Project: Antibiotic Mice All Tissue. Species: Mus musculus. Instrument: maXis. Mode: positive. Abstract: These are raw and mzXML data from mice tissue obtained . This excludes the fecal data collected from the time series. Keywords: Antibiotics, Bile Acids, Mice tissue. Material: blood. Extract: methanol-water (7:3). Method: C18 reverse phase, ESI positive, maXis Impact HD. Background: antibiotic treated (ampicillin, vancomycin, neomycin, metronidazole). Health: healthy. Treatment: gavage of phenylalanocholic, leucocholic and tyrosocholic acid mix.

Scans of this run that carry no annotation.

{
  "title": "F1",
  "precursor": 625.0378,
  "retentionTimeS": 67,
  "mz_values": [393.971, 413.979, 415.970, 455.986, 475.995, 477.989, 540.007, 541.006, 558.020, 622.028, 623.032],
  "intensity_values": [3, 3, 2, 3, 5, 7, 14, 3, 5, 100, 28]
}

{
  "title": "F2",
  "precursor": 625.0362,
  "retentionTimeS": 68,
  "mz_values": [393.970, 455.982, 475.992, 477.991, 540.006, 541.008, 558.015, 622.027, 623.032],
  "intensity_values": [3, 2, 2, 4, 13, 3, 4, 100, 27]
}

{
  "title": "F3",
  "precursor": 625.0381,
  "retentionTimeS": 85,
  "mz_values": [393.970, 455.986, 475.994, 477.988, 540.005, 541.015, 558.018, 622.030, 623.032],
  "intensity_values": [3, 3, 4, 6, 15, 2, 4, 100, 29]
}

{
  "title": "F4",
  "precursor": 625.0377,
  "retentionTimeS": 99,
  "mz_values": [393.967, 413.977, 455.989, 475.994, 477.990, 540.005, 541.009, 558.014, 622.028, 623.030],
  "intensity_values": [4, 2, 3, 3, 6, 14, 2, 4, 100, 26]
}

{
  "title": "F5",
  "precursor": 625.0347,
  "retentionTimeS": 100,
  "mz_values": [351.962, 393.970, 455.987, 475.994, 477.991, 540.010, 541.009, 558.020, 622.030, 623.034],
  "intensity_values": [2, 3, 3, 3, 7, 14, 2, 5, 100, 28]
}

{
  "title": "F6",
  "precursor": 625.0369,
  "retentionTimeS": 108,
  "mz_values": [331.955, 393.969, 413.976, 415.971, 455.985, 475.991, 477.990, 540.006, 541.011, 558.015, 622.029, 623.032],
  "intensity_values": [2, 4, 4, 3, 3, 4, 7, 17, 3, 6, 100, 28]
}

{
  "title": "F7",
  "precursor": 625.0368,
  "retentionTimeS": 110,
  "mz_values": [393.970, 413.974, 415.968, 455.988, 475.994, 477.986, 540.005, 541.005, 558.014, 622.027, 623.029],
  "intensity_values": [4, 3, 3, 4, 4, 7, 16, 3, 6, 100, 27]
}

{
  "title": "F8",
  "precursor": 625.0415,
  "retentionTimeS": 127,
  "mz_values": [393.969, 413.978, 415.971, 455.993, 475.994, 477.988, 540.008, 541.009, 558.019, 622.030, 623.032],
  "intensity_values": [3, 2, 3, 3, 3, 6, 14, 3, 6, 100, 27]
}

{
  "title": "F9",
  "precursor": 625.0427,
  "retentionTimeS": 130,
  "mz_values": [393.972, 413.975, 455.985, 475.990, 477.995, 540.006, 541.011, 558.020, 622.030, 623.034],
  "intensity_values": [4, 3, 3, 4, 6, 16, 3, 5, 100, 27]
}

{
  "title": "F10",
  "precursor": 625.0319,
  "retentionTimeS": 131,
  "mz_values": [351.957, 393.969, 413.973, 415.970, 455.987, 475.993, 477.990, 540.005, 541.005, 558.015, 622.029, 623.033],
  "intensity_values": [2, 3, 3, 3, 2, 5, 6, 15, 3, 5, 100, 29]
}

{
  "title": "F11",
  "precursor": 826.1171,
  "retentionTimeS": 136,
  "mz_values": [188.070, 189.073, 205.095, 206.101, 227.080, 604.193, 622.028, 623.029, 624.054],
  "intensity_values": [100, 17, 20, 8, 6, 5, 95, 31, 7]
}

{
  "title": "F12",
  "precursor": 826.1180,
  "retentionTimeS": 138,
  "mz_values": [79.967, 188.071, 189.075, 205.098, 622.028, 623.030, 624.022],
  "intensity_values": [3, 68, 6, 17, 100, 12, 2]
}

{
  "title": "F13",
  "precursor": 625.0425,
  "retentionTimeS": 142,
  "mz_values": [393.967, 413.978, 415.971, 455.988, 475.993, 477.992, 540.008, 541.007, 558.021, 622.029, 623.034],
  "intensity_values": [4, 3, 2, 2, 2, 5, 14, 3, 3, 100, 23]
}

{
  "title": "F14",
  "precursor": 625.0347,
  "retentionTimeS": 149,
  "mz_values": [331.958, 351.958, 393.972, 413.982, 415.973, 455.989, 475.995, 477.988, 540.008, 541.008, 558.019, 622.030, 623.033],
  "intensity_values": [2, 2, 5, 3, 3, 2, 4, 7, 17, 3, 6, 100, 31]
}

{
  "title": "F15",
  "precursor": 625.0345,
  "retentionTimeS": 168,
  "mz_values": [331.958, 393.969, 413.975, 415.977, 455.990, 475.993, 477.991, 540.007, 541.011, 558.018, 622.030, 623.033],
  "intensity_values": [2, 5, 3, 2, 3, 4, 7, 15, 3, 5, 100, 28]
}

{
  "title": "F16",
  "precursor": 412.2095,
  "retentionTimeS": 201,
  "mz_values": [84.079, 86.097, 91.052, 98.981, 104.110, 109.072, 109.105, 125.004, 140.017, 155.081, 184.076, 224.861, 229.143, 255.141, 257.090, 303.099],
  "intensity_values": [6, 20, 6, 5, 15, 5, 7, 8, 5, 6, 100, 6, 12, 6, 6, 5]
}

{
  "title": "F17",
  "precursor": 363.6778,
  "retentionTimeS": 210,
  "mz_values": [152.064, 178.136, 200.091, 214.106, 227.113, 229.084, 237.014, 241.096, 244.103, 255.113, 256.111, 259.097, 268.899, 273.124, 274.125, 283.106, 284.109, 290.107, 301.114, 302.118, 325.095, 361.139],
  "intensity_values": [9, 6, 13, 16, 22, 7, 6, 12, 7, 40, 10, 8, 6, 100, 35, 27, 28, 7, 31, 13, 8, 7]
}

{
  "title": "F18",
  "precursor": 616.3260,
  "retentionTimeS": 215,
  "mz_values": [59.968, 145.031, 146.043, 168.115, 169.136, 177.055, 184.074, 216.907, 222.079, 229.122, 265.150, 266.161, 291.130, 300.120, 318.130, 319.127, 341.166, 372.186, 441.147, 441.204, 462.187, 593.267],
  "intensity_values": [5, 6, 5, 5, 6, 100, 5, 5, 5, 5, 11, 5, 7, 5, 11, 5, 5, 5, 7, 15, 6, 5]
}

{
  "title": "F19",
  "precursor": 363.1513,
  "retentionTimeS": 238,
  "mz_values": [185.101, 199.123, 200.092, 213.104, 227.117, 228.090, 229.097, 241.088, 243.111, 255.111, 256.114, 273.123, 274.123, 283.112, 284.111, 301.119, 302.114, 303.123, 315.133, 333.139, 343.128, 361.141],
  "intensity_values": [6, 11, 10, 10, 16, 6, 6, 6, 5, 18, 9, 100, 23, 22, 9, 48, 6, 7, 6, 12, 7, 5]
}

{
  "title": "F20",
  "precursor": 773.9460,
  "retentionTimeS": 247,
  "mz_values": [126.021, 337.253, 355.261, 462.266, 463.268, 480.277, 481.280, 482.278, 498.288, 499.293, 516.299, 517.301],
  "intensity_values": [3, 2, 3, 17, 5, 100, 29, 8, 17, 5, 11, 4]
}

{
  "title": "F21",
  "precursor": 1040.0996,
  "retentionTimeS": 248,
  "mz_values": [462.270, 463.267, 480.277, 481.217, 481.279, 482.278, 483.281, 498.283, 499.292, 500.282, 516.300, 517.302, 518.303, 530.276, 533.327, 538.282, 1031.498, 1031.589, 1032.595, 1033.604, 1034.593, 1035.599],
  "intensity_values": [10, 4, 100, 7, 34, 17, 5, 32, 16, 6, 47, 16, 9, 5, 18, 13, 10, 91, 33, 25, 11, 7]
}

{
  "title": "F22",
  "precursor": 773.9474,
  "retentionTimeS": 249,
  "mz_values": [126.022, 337.252, 462.267, 463.270, 480.277, 481.282, 482.279, 498.288, 499.292, 516.299, 517.303],
  "intensity_values": [4, 3, 19, 6, 100, 30, 8, 22, 6, 9, 3]
}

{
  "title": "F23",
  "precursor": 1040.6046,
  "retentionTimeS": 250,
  "mz_values": [462.270, 480.279, 481.286, 482.279, 483.290, 498.290, 499.294, 500.285, 516.299, 517.298, 518.292, 533.331, 534.335, 538.282, 539.282, 1031.476, 1031.597, 1032.594, 1033.602, 1034.587, 1035.605, 1036.600],
  "intensity_values": [11, 100, 30, 16, 4, 37, 10, 5, 33, 12, 5, 9, 3, 11, 6, 3, 83, 37, 19, 11, 3, 3]
}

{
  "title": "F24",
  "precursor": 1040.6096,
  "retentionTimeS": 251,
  "mz_values": [462.264, 478.258, 480.217, 480.277, 481.278, 482.283, 483.301, 498.283, 499.286, 500.291, 516.296, 517.298, 518.326, 533.324, 534.325, 538.283, 539.285, 1031.457, 1031.589, 1032.588, 1033.587, 1034.593],
  "intensity_values": [16, 3, 6, 100, 28, 12, 3, 42, 18, 3, 46, 14, 4, 12, 7, 15, 5, 3, 76, 57, 27, 6]
}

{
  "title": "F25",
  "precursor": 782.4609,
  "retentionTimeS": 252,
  "mz_values": [126.021, 462.264, 463.270, 480.278, 481.279, 482.281, 483.288, 498.209, 498.287, 499.292, 500.294, 516.297, 517.302, 533.323, 538.281, 539.276],
  "intensity_values": [2, 20, 5, 100, 31, 10, 2, 2, 35, 10, 3, 26, 8, 8, 12, 3]
}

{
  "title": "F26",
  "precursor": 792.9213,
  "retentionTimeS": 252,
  "mz_values": [126.023, 275.119, 302.137, 319.256, 337.252, 462.273, 463.275, 480.278, 481.238, 481.289, 482.227, 482.262, 498.288, 499.287, 516.292, 518.256, 538.278, 554.245, 785.428],
  "intensity_values": [7, 3, 2, 2, 5, 22, 5, 100, 3, 16, 4, 10, 8, 3, 9, 4, 3, 3, 3]
}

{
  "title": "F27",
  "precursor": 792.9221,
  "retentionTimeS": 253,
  "mz_values": [85.065, 126.021, 128.018, 159.116, 338.145, 373.298, 396.222, 462.226, 462.273, 463.271, 480.227, 480.280, 481.290, 482.255, 482.280, 483.274, 498.290, 499.298, 500.222, 516.309, 538.206, 538.288],
  "intensity_values": [4, 3, 4, 4, 4, 4, 3, 7, 16, 9, 7, 100, 46, 5, 6, 5, 20, 9, 6, 9, 4, 8]
}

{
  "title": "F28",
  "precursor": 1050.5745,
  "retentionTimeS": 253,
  "mz_values": [462.262, 463.283, 480.204, 480.281, 481.247, 481.288, 482.274, 498.287, 499.292, 516.303, 517.315, 533.280, 533.324, 534.307, 535.324, 538.285, 539.280, 1031.610, 1032.598, 1033.429, 1033.589, 1050.577],
  "intensity_values": [14, 7, 8, 100, 7, 38, 9, 55, 11, 57, 20, 6, 25, 7, 7, 18, 5, 52, 28, 5, 22, 5]
}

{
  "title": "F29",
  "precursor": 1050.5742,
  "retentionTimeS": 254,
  "mz_values": [462.270, 463.267, 480.278, 481.282, 482.275, 498.291, 499.284, 500.292, 514.284, 516.298, 517.304, 518.309, 533.313, 534.328, 538.284, 1031.455, 1031.595, 1032.599, 1033.598, 1034.600, 1035.560, 1050.569],
  "intensity_values": [17, 7, 100, 35, 14, 41, 9, 9, 5, 45, 18, 9, 11, 6, 17, 5, 57, 23, 19, 7, 6, 5]
}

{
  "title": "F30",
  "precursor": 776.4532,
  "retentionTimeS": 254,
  "mz_values": [126.022, 337.255, 355.262, 462.269, 463.272, 464.266, 480.279, 481.282, 482.279, 498.290, 499.291, 500.292, 516.300, 517.304],
  "intensity_values": [5, 3, 3, 22, 7, 2, 100, 31, 9, 24, 8, 2, 10, 3]
}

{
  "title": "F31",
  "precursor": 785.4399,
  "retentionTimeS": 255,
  "mz_values": [126.020, 337.257, 355.262, 462.268, 463.270, 480.279, 481.282, 482.284, 483.289, 498.287, 499.290, 500.295, 502.257, 516.300, 517.302, 518.306, 533.325, 538.283, 539.285],
  "intensity_values": [3, 7, 2, 19, 6, 100, 29, 7, 3, 27, 7, 4, 3, 15, 5, 4, 5, 16, 4]
}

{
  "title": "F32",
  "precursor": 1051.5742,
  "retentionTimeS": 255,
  "mz_values": [462.271, 463.272, 480.282, 481.284, 482.298, 498.292, 499.297, 500.280, 516.264, 516.305, 517.300, 518.298, 532.324, 533.326, 534.333, 538.282, 539.291, 1031.428, 1031.601, 1032.599, 1033.589, 1034.605],
  "intensity_values": [13, 7, 100, 34, 7, 39, 10, 5, 8, 40, 6, 8, 5, 17, 6, 30, 6, 5, 45, 32, 20, 9]
}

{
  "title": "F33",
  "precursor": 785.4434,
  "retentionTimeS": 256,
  "mz_values": [126.020, 462.269, 463.273, 480.190, 480.277, 481.281, 482.279, 483.285, 498.288, 499.291, 500.290, 516.298, 517.304, 518.294, 533.325, 534.331, 538.281, 539.288, 540.286, 541.296],
  "intensity_values": [3, 19, 5, 3, 100, 34, 15, 2, 36, 15, 6, 20, 7, 4, 6, 5, 23, 8, 2, 3]
}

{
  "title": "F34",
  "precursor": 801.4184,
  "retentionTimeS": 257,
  "mz_values": [126.021, 161.140, 337.214, 337.254, 355.264, 462.270, 463.268, 480.276, 481.252, 481.288, 482.298, 493.292, 498.249, 498.285, 499.291, 501.289, 516.198, 516.293, 517.192, 538.272, 538.294, 539.291],
  "intensity_values": [16, 5, 6, 7, 14, 22, 10, 100, 7, 10, 10, 6, 6, 18, 8, 7, 10, 8, 6, 5, 7, 7]
}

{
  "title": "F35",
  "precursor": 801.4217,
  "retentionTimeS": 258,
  "mz_values": [126.008, 133.099, 184.072, 310.163, 462.267, 463.289, 479.265, 480.220, 480.279, 481.282, 482.286, 496.263, 498.292, 499.303, 514.287, 516.205, 516.302, 517.188, 517.304, 536.286],
  "intensity_values": [7, 5, 5, 5, 47, 7, 6, 10, 100, 40, 9, 8, 11, 10, 10, 8, 9, 8, 21, 8]
}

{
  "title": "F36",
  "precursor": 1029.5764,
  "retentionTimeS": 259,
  "mz_values": [462.267, 463.268, 480.278, 481.282, 482.281, 496.274, 497.271, 498.288, 499.294, 500.291, 514.283, 515.283, 516.303, 517.302, 518.299, 1013.604, 1029.573],
  "intensity_values": [13, 3, 100, 26, 7, 11, 3, 41, 8, 5, 10, 4, 29, 7, 3, 2, 5]
}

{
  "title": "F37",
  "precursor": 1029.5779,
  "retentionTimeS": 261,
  "mz_values": [126.023, 353.246, 460.252, 462.272, 478.266, 479.264, 480.279, 481.283, 482.281, 496.276, 497.279, 498.286, 499.291, 514.285, 515.292, 516.301],
  "intensity_values": [5, 3, 4, 9, 15, 4, 37, 9, 2, 100, 28, 19, 4, 31, 10, 5]
}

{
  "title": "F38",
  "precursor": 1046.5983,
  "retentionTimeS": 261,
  "mz_values": [460.259, 462.266, 463.276, 478.261, 479.261, 480.280, 481.284, 482.280, 496.275, 497.277, 498.276, 499.292, 514.286, 515.289, 516.299, 517.298, 531.310, 532.312, 533.302, 536.266, 1027.561, 1029.600],
  "intensity_values": [3, 8, 6, 21, 7, 20, 9, 4, 100, 30, 17, 5, 43, 14, 9, 3, 18, 12, 10, 14, 4, 4]
}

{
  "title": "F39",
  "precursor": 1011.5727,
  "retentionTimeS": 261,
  "mz_values": [126.024, 181.122, 209.062, 337.250, 355.268, 400.215, 451.273, 462.218, 462.267, 463.276, 464.305, 478.265, 479.261, 480.282, 481.280, 482.288, 496.277, 497.279, 498.293, 499.291, 500.291, 514.285],
  "intensity_values": [4, 3, 3, 5, 3, 4, 3, 3, 21, 12, 4, 3, 3, 30, 9, 5, 19, 8, 100, 23, 9, 7]
}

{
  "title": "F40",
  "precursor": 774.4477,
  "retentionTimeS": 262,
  "mz_values": [126.023, 335.239, 355.261, 371.260, 460.250, 462.270, 463.271, 478.265, 479.271, 480.280, 481.285, 482.280, 483.300, 496.276, 497.278, 498.281, 499.292, 514.291, 515.289, 516.283, 516.325, 517.303],
  "intensity_values": [12, 3, 3, 3, 4, 23, 4, 17, 6, 52, 15, 7, 3, 100, 33, 19, 6, 7, 5, 5, 4, 3]
}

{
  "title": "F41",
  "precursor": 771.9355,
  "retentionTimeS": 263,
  "mz_values": [126.022, 371.264, 460.246, 462.213, 462.270, 463.268, 464.278, 478.266, 479.267, 480.276, 481.281, 482.276, 482.302, 496.194, 496.276, 497.277, 498.286, 499.295, 500.294, 514.289, 515.294, 516.303],
  "intensity_values": [8, 5, 6, 2, 30, 7, 3, 20, 4, 49, 22, 5, 5, 5, 100, 33, 17, 6, 3, 13, 4, 7]
}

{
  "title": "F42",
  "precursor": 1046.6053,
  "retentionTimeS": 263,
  "mz_values": [126.019, 460.253, 462.269, 463.264, 478.265, 479.264, 480.282, 481.287, 496.278, 497.275, 498.293, 499.295, 500.301, 514.282, 515.295, 516.301, 531.315, 532.302, 533.295, 536.271, 538.292, 1011.577],
  "intensity_values": [6, 6, 18, 6, 19, 7, 39, 18, 100, 27, 17, 5, 5, 26, 6, 9, 22, 7, 5, 11, 5, 4]
}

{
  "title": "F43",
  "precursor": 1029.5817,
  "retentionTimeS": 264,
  "mz_values": [126.022, 355.264, 460.261, 462.270, 463.272, 464.260, 478.267, 479.264, 480.278, 481.284, 482.279, 496.274, 497.280, 498.287, 499.288, 500.294, 514.287, 515.293, 516.301, 517.314, 1011.561],
  "intensity_values": [4, 2, 4, 18, 7, 3, 12, 5, 66, 16, 6, 100, 36, 27, 6, 2, 16, 6, 9, 2, 3]
}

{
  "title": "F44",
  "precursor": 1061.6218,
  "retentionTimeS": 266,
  "mz_values": [335.238, 460.251, 462.271, 478.268, 480.278, 496.278, 497.217, 497.280, 498.280, 500.291, 514.280, 515.287, 516.299, 518.241, 518.271, 533.337, 534.326, 991.543, 992.549, 993.546, 994.535, 1011.593],
  "intensity_values": [3, 3, 7, 8, 5, 100, 4, 27, 10, 4, 10, 5, 5, 4, 6, 5, 4, 6, 4, 3, 3, 5]
}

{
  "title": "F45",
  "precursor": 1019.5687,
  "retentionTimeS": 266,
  "mz_values": [204.090, 354.250, 478.260, 479.270, 480.287, 496.188, 496.278, 497.212, 497.284, 498.289, 499.285, 500.305, 641.317, 884.532, 886.545, 887.577, 991.559, 993.573, 995.532, 1011.594, 1012.582, 1013.571],
  "intensity_values": [4, 5, 9, 7, 5, 4, 100, 5, 44, 22, 8, 5, 5, 4, 9, 4, 8, 5, 5, 4, 5, 5]
}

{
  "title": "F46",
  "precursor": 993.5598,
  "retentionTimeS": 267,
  "mz_values": [101.071, 126.026, 326.149, 337.249, 353.249, 355.265, 452.289, 460.271, 462.276, 463.290, 478.264, 479.264, 480.282, 481.273, 496.169, 496.281, 497.284, 498.289, 499.293, 500.308, 665.219, 868.555],
  "intensity_values": [5, 10, 4, 5, 7, 5, 4, 13, 12, 4, 10, 4, 38, 8, 5, 100, 42, 74, 29, 13, 4, 4]
}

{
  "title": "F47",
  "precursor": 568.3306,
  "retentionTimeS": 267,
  "mz_values": [95.087, 103.058, 104.104, 105.942, 125.000, 127.032, 177.086, 179.108, 184.074, 185.059, 185.073, 187.082, 226.114, 231.174, 309.115, 416.323, 532.177, 535.198, 550.196, 550.335, 551.209, 552.238],
  "intensity_values": [4, 5, 8, 6, 4, 4, 4, 5, 100, 5, 7, 5, 5, 6, 5, 5, 5, 5, 12, 13, 5, 5]
}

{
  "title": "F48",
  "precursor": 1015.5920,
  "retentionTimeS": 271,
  "mz_values": [337.250, 462.266, 463.270, 464.278, 465.281, 478.263, 480.276, 481.280, 482.276, 496.276, 498.288, 499.289, 500.288, 516.299, 517.303, 518.298, 1015.599],
  "intensity_values": [7, 100, 31, 18, 3, 2, 79, 21, 6, 3, 78, 23, 5, 42, 12, 4, 4]
}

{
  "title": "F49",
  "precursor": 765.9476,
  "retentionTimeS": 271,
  "mz_values": [337.252, 338.257, 462.266, 463.271, 464.278, 465.271, 480.277, 481.280, 482.283, 496.271, 498.288, 499.289, 500.294, 516.298, 517.302, 518.299],
  "intensity_values": [12, 4, 100, 31, 21, 3, 67, 24, 5, 3, 70, 19, 6, 38, 9, 5]
}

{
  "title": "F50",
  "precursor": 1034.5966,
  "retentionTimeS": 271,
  "mz_values": [337.252, 338.256, 462.268, 463.271, 464.269, 480.279, 481.282, 482.279, 483.283, 498.289, 499.293, 500.290, 516.300, 517.303, 518.304, 1013.583, 1031.592, 1032.597, 1034.601],
  "intensity_values": [6, 2, 100, 34, 10, 86, 27, 8, 2, 86, 27, 8, 42, 13, 4, 3, 29, 19, 3]
}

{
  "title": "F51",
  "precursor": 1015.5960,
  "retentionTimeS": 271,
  "mz_values": [319.233, 337.254, 462.172, 462.266, 463.268, 464.279, 465.279, 480.277, 481.279, 482.279, 496.262, 498.196, 498.287, 499.294, 500.289, 516.242, 516.299, 517.302, 518.306, 1015.608],
  "intensity_values": [2, 8, 2, 100, 30, 7, 4, 71, 21, 9, 2, 3, 66, 16, 7, 2, 41, 7, 4, 4]
}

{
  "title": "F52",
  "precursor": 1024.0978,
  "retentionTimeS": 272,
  "mz_values": [462.267, 463.276, 464.271, 478.252, 480.276, 481.284, 482.300, 496.265, 498.287, 499.290, 500.293, 501.285, 516.300, 517.301, 518.302, 1011.581, 1014.579, 1015.597, 1016.499, 1016.602, 1017.606, 1018.592],
  "intensity_values": [30, 5, 8, 4, 36, 12, 7, 3, 100, 25, 7, 5, 76, 27, 13, 3, 3, 43, 4, 27, 12, 7]
}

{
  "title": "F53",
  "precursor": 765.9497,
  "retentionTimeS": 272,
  "mz_values": [126.024, 337.216, 337.251, 338.254, 462.268, 463.223, 463.268, 464.275, 465.272, 480.186, 480.280, 481.285, 482.282, 483.289, 498.289, 499.291, 500.293, 516.301, 517.302, 518.297],
  "intensity_values": [3, 3, 9, 4, 100, 4, 30, 15, 2, 2, 64, 19, 8, 2, 54, 21, 9, 30, 16, 2]
}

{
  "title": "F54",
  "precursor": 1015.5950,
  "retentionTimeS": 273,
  "mz_values": [102.059, 215.159, 241.164, 337.249, 338.258, 373.166, 462.206, 462.267, 463.271, 464.273, 480.278, 481.234, 481.279, 482.282, 498.286, 499.290, 500.301, 501.275, 516.301, 517.304, 518.296, 700.418],
  "intensity_values": [7, 4, 4, 5, 6, 4, 5, 100, 34, 14, 71, 6, 29, 9, 41, 21, 5, 4, 20, 6, 6, 4]
}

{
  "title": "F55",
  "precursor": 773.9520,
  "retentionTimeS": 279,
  "mz_values": [337.253, 338.260, 462.269, 463.275, 464.269, 480.279, 481.284, 482.286, 498.291, 499.294, 500.289, 501.293, 516.303, 517.305, 518.305],
  "intensity_values": [9, 3, 100, 31, 7, 72, 24, 6, 66, 19, 7, 2, 41, 13, 3]
}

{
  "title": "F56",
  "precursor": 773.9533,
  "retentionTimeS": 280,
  "mz_values": [337.258, 338.256, 462.273, 463.279, 464.274, 465.266, 480.280, 481.285, 482.281, 498.292, 499.246, 499.295, 500.298, 516.302, 517.306, 518.302],
  "intensity_values": [13, 3, 100, 30, 9, 3, 69, 19, 10, 64, 2, 20, 7, 32, 10, 4]
}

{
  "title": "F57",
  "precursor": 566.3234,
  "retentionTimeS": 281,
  "mz_values": [95.076, 104.108, 105.069, 124.052, 127.032, 156.126, 159.124, 161.129, 171.020, 184.076, 186.101, 200.124, 227.178, 391.227, 445.267, 516.182, 522.347, 524.339, 534.207, 549.303],
  "intensity_values": [4, 20, 6, 6, 10, 4, 5, 4, 5, 100, 8, 4, 5, 5, 10, 5, 14, 7, 8, 5]
}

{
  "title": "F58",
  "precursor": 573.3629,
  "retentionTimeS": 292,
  "mz_values": [126.024, 157.103, 159.119, 161.138, 199.148, 209.137, 211.149, 213.165, 253.194, 269.191, 349.290, 350.296, 367.301, 368.306, 377.287, 378.286, 395.301, 396.298, 502.303, 503.300, 520.310, 521.312],
  "intensity_values": [41, 17, 20, 25, 29, 22, 23, 27, 42, 45, 39, 20, 63, 19, 92, 31, 66, 29, 100, 23, 62, 26]
}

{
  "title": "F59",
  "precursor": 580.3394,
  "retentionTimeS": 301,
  "mz_values": [104.108, 115.058, 157.090, 180.153, 184.070, 184.112, 185.103, 201.159, 230.174, 309.090, 427.188, 518.347, 520.242, 536.358, 538.137, 538.252, 539.265, 540.253, 556.259, 557.269, 558.274],
  "intensity_values": [12, 6, 6, 7, 12, 5, 7, 6, 6, 5, 6, 6, 9, 7, 6, 68, 30, 15, 100, 17, 11]
}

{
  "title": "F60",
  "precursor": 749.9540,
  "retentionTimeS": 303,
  "mz_values": [464.284, 465.286, 466.288, 482.294, 483.300, 484.297, 500.314],
  "intensity_values": [100, 28, 12, 31, 10, 3, 4]
}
